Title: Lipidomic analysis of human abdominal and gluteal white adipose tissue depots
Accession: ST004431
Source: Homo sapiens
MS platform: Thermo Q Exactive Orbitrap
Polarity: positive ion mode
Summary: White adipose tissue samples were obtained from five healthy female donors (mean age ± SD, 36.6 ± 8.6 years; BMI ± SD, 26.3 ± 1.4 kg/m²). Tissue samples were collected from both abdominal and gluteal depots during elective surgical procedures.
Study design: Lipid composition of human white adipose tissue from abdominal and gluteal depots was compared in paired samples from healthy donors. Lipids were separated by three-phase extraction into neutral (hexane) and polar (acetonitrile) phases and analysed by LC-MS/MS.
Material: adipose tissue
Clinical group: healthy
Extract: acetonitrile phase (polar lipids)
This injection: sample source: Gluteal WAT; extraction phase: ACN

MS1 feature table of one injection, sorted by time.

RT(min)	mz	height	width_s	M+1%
1.12	384.3115	4.2e5	16	-
1.12	463.1904	3.6e5	8	-
1.12	321.2429	3.5e5	19	-
1.12	361.2351	3.3e5	19	-
1.12	860.5950	3.2e5	14	52
1.12	311.1854	3.0e5	11	-
1.12	330.2643	2.6e5	19	-
1.12	406.7867	2.4e5	24	-
1.12	341.1963	2.4e5	8	-
1.12	317.2853	2.4e5	11	-
1.12	414.2855	2.4e5	8	-
1.12	300.2171	2.0e5	35	-
1.12	370.2958	1.9e5	30	-
1.12	344.2800	1.9e5	27	-
1.12	356.2798	1.9e5	19	-
1.12	285.2063	1.9e5	22	-
1.12	282.9054	1.6e5	14	-
1.12	358.2959	1.6e5	43	-
1.12	303.2323	1.6e5	19	-
1.12	256.2638	1.5e5	14	-
1.12	328.2485	1.5e5	43	-
1.12	404.3012	9.7e4	22	-
1.12	267.2324	9.5e4	40	-
1.12	430.8545	9.2e4	147	-
1.12	414.3225	8.2e4	43	-
1.12	408.8518	8.2e4	35	-
1.12	571.3270	7.4e4	16	-
1.12	332.2433	7.0e4	19	-
1.16	498.2991	4.6e5	11	-
1.16	256.8510	3.0e5	35	-
1.16	316.2850	1.8e5	16	-
1.16	299.2221	1.4e5	30	-
1.16	372.2749	1.3e5	22	-
1.16	386.2908	9.9e4	22	-
1.16	326.2327	9.3e4	22	-
1.21	314.2695	3.8e5	35	-
1.21	251.2009	2.6e5	35	-
1.21	279.1957	2.3e5	19	-
1.21	278.8939	2.2e5	302	-
1.21	291.1945	1.5e5	27	-
1.21	258.2795	1.5e5	13	-
1.21	307.2267	1.0e5	24	-
1.21	386.2546	8.6e4	30	-
1.21	342.2280	8.3e4	16	-
1.25	395.2908	4.6e5	19	-
1.25	254.2483	4.0e5	13	-
1.25	339.1935	2.0e5	11	-
1.25	329.2091	1.5e5	8	-
1.25	263.2007	1.2e5	35	-
1.25	352.2852	1.0e5	22	-
1.25	384.2518	1.0e5	16	-
1.25	284.8502	9.0e4	29	-
1.25	408.3329	7.4e4	16	-
1.25	542.4269	5.0e4	13	-
1.30	288.2539	3.6e5	16	-
1.30	286.3110	3.1e5	11	-
1.30	324.2749	2.2e5	13	-
1.30	387.3591	1.7e5	11	-
1.30	271.1697	1.6e5	14	-
1.30	253.2167	1.4e5	62	-
1.30	285.1857	1.1e5	19	-
1.30	304.2487	6.3e4	24	-
1.30	296.2309	5.1e4	24	-
1.30	270.2435	4.7e4	32	-
1.34	325.2014	4.5e5	11	-
1.34	288.2902	4.4e5	24	-
1.34	283.2274	3.0e5	24	19
1.34	370.2593	1.4e5	11	-
1.34	305.2103	1.4e5	32	-
1.34	341.2693	1.3e5	24	-
1.34	375.7677	1.1e5	46	-
1.34	341.2327	8.5e4	19	-
1.34	368.8230	7.8e4	126	-
1.34	339.2535	6.3e4	43	-
1.39	253.1804	3.7e5	11	-
1.39	372.1367	2.7e5	11	-
1.39	323.2217	1.2e5	32	-
1.39	289.2169	7.0e4	37	-
1.39	404.3382	6.9e4	19	-
1.39	790.5904	6.6e4	16	-
1.43	325.1630	4.4e5	8	-
1.43	260.2227	3.3e5	11	-
1.43	376.3068	2.9e5	16	23
1.43	360.3116	2.2e5	13	-
1.43	309.2064	2.1e5	16	-
1.43	332.2802	1.7e5	13	-
1.43	337.2367	1.5e5	38	-
1.43	350.8932	1.2e5	131	-
1.43	453.3268	1.2e5	11	-
1.43	277.2166	1.0e5	78	-
1.43	287.2010	9.0e4	40	-
1.43	251.1649	5.8e4	24	-
1.43	352.3217	5.6e4	24	-
1.43	346.2960	4.2e4	16	-
1.43	284.9087	3.6e4	48	-
1.47	253.1628	1.5e5	16	-
1.47	278.2485	5.5e4	14	-
1.47	458.3489	3.8e4	21	-
1.52	309.2429	9.5e4	27	-
1.52	336.2537	8.0e4	14	-
1.52	290.2852	6.2e4	24	-
1.52	344.3166	5.2e4	37	-
1.52	652.4140	4.7e4	19	-
1.52	378.8404	3.6e4	21	-
1.56	437.3751	3.6e5	11	-
1.56	459.3570	2.1e5	11	34
1.56	362.8664	1.8e5	150	23
1.56	351.2534	8.5e4	29	-
1.56	339.2172	8.2e4	11	-
1.56	652.3822	6.2e4	13	-
1.61	293.1754	3.2e5	16	-
1.61	265.2170	2.1e5	13	-
1.61	312.2541	1.7e5	13	-
1.61	384.3481	1.7e5	13	-
1.61	286.2748	6.1e4	35	-
1.65	297.2431	3.7e5	62	20
1.65	294.2434	1.1e5	13	-
1.65	648.3872	1.0e5	11	-
1.65	379.8568	6.4e4	126	-
1.65	493.1236	5.5e4	21	-
1.65	400.3431	4.8e4	21	-
1.65	261.2220	4.5e4	13	-
1.65	382.8380	4.3e4	67	-
1.70	302.3061	5.0e5	11	-
1.70	310.2364	2.9e5	16	-
1.70	616.1784	2.1e5	16	46
1.70	418.8809	8.6e4	126	-
1.70	477.0976	8.4e4	112	-
1.70	425.1357	7.8e4	21	-
1.70	291.2322	6.5e4	29	-
1.70	442.1259	5.2e4	19	-
1.74	269.2482	2.4e5	13	-
1.74	298.2749	1.1e5	16	-
1.74	323.2586	6.8e4	61	-
1.74	660.4912	5.9e4	11	-
1.74	333.2412	5.4e4	35	-
1.74	378.2761	4.7e4	29	-
1.74	319.8805	3.7e4	45	-
1.79	616.4648	1.1e5	13	-
1.79	542.3258	6.4e4	13	-
1.79	368.3168	5.3e4	16	-
1.79	305.2477	5.3e4	85	-
1.79	275.2589	3.5e4	24	-
1.83	280.2643	1.9e5	11	-
1.83	528.4119	1.8e5	13	-
1.83	320.2568	1.8e5	11	-
1.83	572.4383	1.4e5	13	-
1.83	324.2539	1.4e5	11	-
1.83	447.8449	5.4e4	115	-
1.83	337.2744	5.1e4	43	-
1.87	296.2592	4.0e5	11	-
1.87	415.3906	2.4e5	13	-
1.87	548.3480	2.2e5	11	-
1.87	504.3216	2.2e5	11	-
1.87	460.2949	2.0e5	11	-
1.87	314.3423	1.7e5	8	-
1.87	592.3742	1.6e5	8	-
1.87	372.3117	1.5e5	16	-
1.87	262.8885	1.2e5	302	-
1.87	486.8687	6.6e4	120	-
1.87	503.8589	3.7e4	16	-
1.87	258.2072	3.5e4	32	-
1.92	420.3847	4.1e5	11	-
1.92	371.3276	3.3e5	11	-
1.92	255.2326	2.5e5	21	19
1.92	484.3857	1.9e5	13	-
1.92	318.3010	1.9e5	11	-
1.92	281.1737	1.8e5	11	-
1.92	318.2419	1.7e5	13	-
1.92	488.3599	7.6e4	29	-
1.92	369.3009	6.5e4	19	-
1.92	518.3250	5.7e4	16	-
1.92	366.3013	4.1e4	13	-
1.92	374.3275	4.1e4	27	-
1.96	273.1856	4.2e5	11	-
1.96	440.3597	2.2e5	13	-
1.96	370.2959	1.7e5	13	-
1.96	311.2586	1.3e5	48	-
1.96	444.3332	8.1e4	24	-
1.96	532.3861	4.0e4	19	-
1.96	289.2746	3.0e4	21	-
2.01	396.3331	1.8e5	13	-
2.05	498.4015	1.6e5	27	27
2.05	352.3068	1.4e5	13	-
2.05	398.3276	9.9e4	45	-
2.05	386.3274	9.9e4	21	-
2.05	674.5069	5.0e4	24	-
2.05	513.0956	4.9e4	86	-
2.05	507.1394	4.1e4	21	-
2.05	456.1417	3.7e4	13	-
2.10	369.1260	3.9e5	16	20
2.10	414.1840	2.8e5	11	-
2.10	468.3099	1.5e5	11	27
2.10	316.3218	1.2e5	29	-
2.10	370.3325	1.1e5	37	-
2.10	766.5335	1.0e5	11	-
2.10	335.2799	8.7e4	13	-
2.10	392.3142	6.2e4	11	-
2.10	419.2481	3.4e4	37	-
2.10	429.1231	3.2e4	13	-
2.14	332.3319	5.5e5	11	24
2.14	305.2694	4.3e5	13	17
2.14	308.2803	2.9e5	13	-
2.14	322.2960	2.5e5	16	-
2.14	454.3753	1.7e5	29	28
2.14	396.2756	9.9e4	19	-
2.14	586.4534	7.9e4	32	-
2.14	491.1132	7.1e4	88	-
2.14	630.4806	6.6e4	27	-
2.14	372.1670	4.9e4	32	-
2.18	291.2538	4.5e5	13	17
2.18	288.2541	3.4e5	11	-
2.18	722.5072	3.1e5	11	-
2.18	367.2104	7.3e4	16	-
2.18	284.2956	5.9e4	11	-
2.18	624.9453	3.8e4	13	-
2.18	296.2310	3.6e4	19	-
2.18	774.5501	3.4e4	16	-
2.23	806.4818	2.3e5	11	-
2.23	896.5961	1.1e5	11	-
2.23	542.4275	1.0e5	29	-
2.23	366.3223	8.7e4	37	-
2.23	646.4550	4.4e4	29	-
2.27	292.2853	6.9e4	21	-
2.27	349.2958	5.8e4	27	-
2.27	602.9311	3.6e4	19	-
2.27	322.8264	3.1e4	45	-
2.32	852.5704	2.0e5	11	-
2.32	441.3320	1.7e5	21	-
2.32	580.4167	7.5e4	80	-
2.32	314.3061	4.2e4	27	-
2.36	762.4553	5.4e5	11	42
2.36	448.2918	5.4e5	11	-
2.36	767.4115	4.0e5	11	48
2.36	808.5434	3.8e5	11	-
2.36	790.4867	1.9e5	16	-
2.36	419.3176	1.4e5	11	51
2.36	529.3839	1.3e5	8	-
2.36	373.9004	7.8e4	126	-
2.36	395.7906	4.3e4	45	-
2.36	325.2376	3.5e4	19	-
2.36	328.2574	3.1e4	19	-
2.36	344.2999	3.0e4	24	-
2.41	764.5169	3.9e5	11	39
2.41	776.5747	3.2e5	11	42
2.41	485.3582	1.8e5	11	-
2.41	507.3704	1.6e5	13	-
2.41	410.3487	1.4e5	29	-
2.41	372.3482	1.0e5	19	-
2.41	325.2742	7.1e4	72	-
2.41	394.3305	6.4e4	19	-
2.41	624.4429	4.6e4	80	-
2.41	474.3804	3.5e4	59	-
2.45	732.5485	5.2e5	11	39
2.45	463.3438	2.0e5	11	51
2.45	580.9189	6.7e4	51	-
2.45	510.3911	4.4e4	80	-
2.50	281.2958	4.8e5	11	-
2.50	720.4909	3.2e5	11	-
2.50	282.2798	2.0e5	11	-
2.50	542.3232	9.7e4	24	-
2.50	369.2641	3.5e4	40	-
2.54	412.3794	2.5e5	11	-
2.54	676.4647	2.0e5	11	-
2.54	324.2903	1.5e5	13	-
2.54	486.3801	1.1e5	11	-
2.54	441.8320	1.0e5	21	-
2.54	558.4027	9.3e4	88	71
2.54	864.6272	8.1e4	19	-
2.54	293.2482	6.4e4	32	-
2.54	381.3412	6.1e4	16	-
2.58	397.2958	3.1e5	11	-
2.58	442.3537	2.0e5	11	-
2.58	820.6011	1.7e5	21	52
2.58	353.2684	1.4e5	19	-
2.58	339.2900	1.4e5	16	-
2.58	378.2765	1.2e5	13	-
2.58	536.3910	1.1e5	56	61
2.58	432.2390	3.2e4	19	-
2.58	436.3432	3.1e4	24	-
2.63	730.4655	5.2e5	13	-
2.63	482.3255	4.9e5	13	-
2.63	478.2941	4.2e5	11	27
2.63	336.3114	3.1e5	16	17
2.63	319.2849	3.0e5	19	16
2.63	438.3225	2.2e5	13	-
2.63	736.4237	1.7e5	11	-
2.63	514.3777	1.6e5	43	50
2.63	307.1908	7.6e4	24	-
2.67	375.2513	3.1e5	13	-
2.67	733.5518	2.3e5	11	-
2.67	492.3650	1.6e5	19	66
2.67	334.3115	1.3e5	8	-
2.67	297.2067	6.7e4	21	-
2.67	604.4436	5.9e4	13	-
2.67	505.1288	3.6e4	27	-
2.72	438.3954	2.9e5	11	-
2.72	470.3516	2.2e5	16	65
2.72	331.2249	1.6e5	11	-
2.72	613.4268	1.5e5	19	48
2.72	384.3116	1.3e5	11	-
2.72	326.2695	1.2e5	11	-
2.72	311.8692	6.9e4	128	-
2.72	285.2430	5.9e4	93	-
2.72	327.2023	5.1e4	56	-
2.72	376.3259	4.5e4	32	-
2.72	922.6685	4.5e4	13	-
2.72	453.1669	4.3e4	54	-
2.72	420.2967	4.0e4	24	-
2.72	284.9089	3.3e4	32	-
2.76	311.2951	1.4e5	11	-
2.76	305.9128	1.2e5	147	-
2.76	356.3531	7.9e4	35	-
2.76	560.4170	7.3e4	16	-
2.81	448.4159	5.3e5	8	-
2.81	744.4453	3.1e5	11	48
2.81	749.4005	3.1e5	11	58
2.81	443.4217	2.7e5	16	32
2.81	448.3388	2.7e5	16	45
2.81	760.4751	2.0e5	11	-
2.81	253.1804	1.9e5	21	-
2.81	342.3737	1.1e5	16	-
2.81	878.6427	1.1e5	16	46
2.81	350.3062	1.1e5	13	-
2.81	450.3221	9.6e4	19	-
2.81	422.2904	6.6e4	11	-
2.81	600.5208	5.7e4	128	-
2.81	373.2958	4.3e4	24	-
2.81	268.1994	3.6e4	48	-
2.85	426.3251	2.6e5	13	45
2.85	834.6164	2.2e5	16	55
2.85	546.3570	2.2e5	16	31
2.85	418.4053	1.7e5	11	-
2.85	497.4250	6.7e4	46	-
2.85	472.3646	6.3e4	16	-
2.85	541.4517	6.1e4	32	-
2.85	358.8548	5.7e4	120	-
2.85	261.2430	5.5e4	37	-
2.85	602.9318	4.5e4	16	-
2.85	393.2688	3.4e4	27	-
2.89	790.5899	5.1e5	13	47
2.89	576.3791	1.3e5	13	-
2.89	584.4740	1.2e5	59	-
2.89	488.3262	1.1e5	11	-
2.89	270.2797	8.9e4	24	-
2.89	385.1546	8.3e4	16	-
2.89	252.0506	8.1e4	13	-
2.89	453.3993	6.3e4	35	-
2.89	383.1795	3.3e4	45	-
2.94	408.2307	3.9e5	13	25
2.94	728.4502	3.1e5	11	-
2.94	733.4051	1.9e5	32	-
2.94	407.3374	1.8e5	11	-
2.94	429.3195	1.2e5	11	-
2.94	363.1726	9.7e4	13	-
2.94	763.4569	6.5e4	24	-
2.94	560.8732	5.8e4	96	-
2.94	628.5525	5.8e4	142	-
2.94	384.3478	5.6e4	72	-
2.94	272.9450	4.8e4	115	-
2.94	564.3603	4.6e4	112	-
2.94	369.8881	4.4e4	62	-
2.94	273.1853	3.1e4	16	-
2.98	402.3589	4.9e5	11	-
2.98	259.1697	4.1e5	11	-
2.98	464.4110	3.8e5	8	-
2.98	381.3414	1.9e5	13	-
2.98	346.3322	1.6e5	11	-
2.98	400.1823	1.6e5	229	-
2.98	646.3813	5.7e4	115	-
2.98	453.8618	4.9e4	59	-
2.98	341.2329	4.1e4	43	-
2.98	550.8440	4.0e4	35	-
3.03	399.3586	1.7e5	11	-
3.07	328.3215	1.6e5	32	-
3.07	428.3752	1.0e5	13	-
3.07	311.1860	6.7e4	19	-
3.07	294.9396	6.1e4	94	-
3.07	640.8956	5.8e4	24	-
3.07	299.3508	4.2e4	46	-
3.12	328.3580	3.6e5	16	25
3.12	398.3637	2.7e5	11	-
3.12	441.8882	9.2e4	123	-
3.12	352.8982	7.6e4	94	-
3.12	307.8575	5.1e4	128	-
3.12	277.1289	4.5e4	112	-
3.12	566.8901	4.5e4	27	-
3.12	436.3430	4.3e4	27	-
3.16	284.8705	1.7e5	433	-
3.16	623.9556	7.2e4	67	-
3.16	297.2793	6.1e4	22	-
3.16	509.8762	5.8e4	115	-
3.16	419.2478	4.2e4	32	-
3.21	749.4015	1.8e5	16	-
3.21	360.3632	1.1e5	11	-
3.21	456.2309	8.5e4	19	-
3.21	317.8862	8.3e4	107	-
3.21	493.1235	6.0e4	67	-
3.21	320.3164	5.8e4	19	-
3.21	334.8764	5.3e4	112	-
